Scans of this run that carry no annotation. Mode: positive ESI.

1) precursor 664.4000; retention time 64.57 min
496.252 3
551.310 15
552.254 31
607.262 40
608.306 100

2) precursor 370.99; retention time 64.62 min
116.968 2
133.073 4
177.115 2
195.012 24
237.105 2
268.925 4
295.017 6
311.035 19
328.931 100
352.951 11

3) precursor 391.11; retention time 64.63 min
112.986 7
148.929 100
166.961 24
278.964 38
371.944 15

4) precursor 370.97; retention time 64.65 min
116.853 4
194.956 40
203.078 2
235.045 2
237.100 3
252.947 2
268.906 8
286.889 2
295.008 12
310.916 28
314.164 2
324.329 2
328.940 100
330.033 4
353.020 24
354.051 2

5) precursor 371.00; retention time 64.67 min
116.913 2
195.057 28
236.973 2
252.912 2
268.945 7
294.956 9
311.014 23
329.030 100
353.007 18

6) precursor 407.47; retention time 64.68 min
116.865 4
171.040 4
194.966 100
213.083 8
292.886 6
295.174 3
346.251 10
346.928 49
351.233 14
360.276 4
360.885 12
363.224 3
364.210 7
378.442 4
388.441 13
389.096 41
390.171 10
391.231 6

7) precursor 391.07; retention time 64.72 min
112.953 7
148.933 100
167.007 26
278.995 36
371.992 17

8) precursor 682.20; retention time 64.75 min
486.921 3
626.939 17
628.011 3
644.742 4
663.329 20
664.326 100

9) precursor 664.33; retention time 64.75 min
496.312 3
551.382 17
552.272 34
607.364 32
608.312 100

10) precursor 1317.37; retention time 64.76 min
509.179 13
1043.812 28
1046.535 16
1069.238 14
1153.120 18
1214.885 18
1230.870 13
1247.899 13
1249.128 17
1253.325 100
1258.875 15
1259.736 14
1263.690 13
1273.218 44
1294.909 24
1296.346 19
1297.966 16
1299.418 31

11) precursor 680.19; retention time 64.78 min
486.864 2
626.992 13
644.924 2
662.848 11
663.454 100

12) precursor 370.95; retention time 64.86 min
116.951 3
195.025 26
203.043 3
237.034 3
252.787 2
268.872 7
287.014 2
294.972 11
310.965 23
329.039 100
352.951 16

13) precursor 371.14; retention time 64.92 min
116.982 4
194.972 41
196.012 2
203.142 3
234.858 3
252.820 3
268.859 9
286.932 3
294.967 13
311.014 29
328.971 100
330.013 8
352.978 24
354.000 3

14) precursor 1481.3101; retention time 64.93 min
1088.998 13
1282.696 20
1299.556 48
1332.667 14
1345.835 15
1385.627 12
1388.929 13
1393.988 29
1412.235 44
1413.981 100
1416.311 11
1423.175 23
1425.926 16
1443.873 15
1445.413 11
1454.864 64
1456.004 20
1459.241 18

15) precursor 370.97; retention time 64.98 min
177.094 2
194.923 23
237.067 3
268.930 4
295.023 6
310.989 20
328.969 100
353.056 13

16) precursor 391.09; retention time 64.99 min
113.003 6
148.956 100
167.005 27
260.729 11
279.068 40
371.948 14

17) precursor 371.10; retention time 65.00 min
116.973 4
194.954 37
203.100 3
234.904 2
236.996 3
252.888 3
268.989 8
287.007 2
294.997 11
310.937 27
328.963 100
330.026 5
352.937 24
354.039 2

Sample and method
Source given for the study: Uncultured marine microbial community
Mass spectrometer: LTQ
Sample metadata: material: marine particulate organic matter; extract: intact polar lipids; setting: water column depth 140 m; method: positive ionization, LTQ
Project: Intact Polar Lipids from Marine Particulate Org Surface
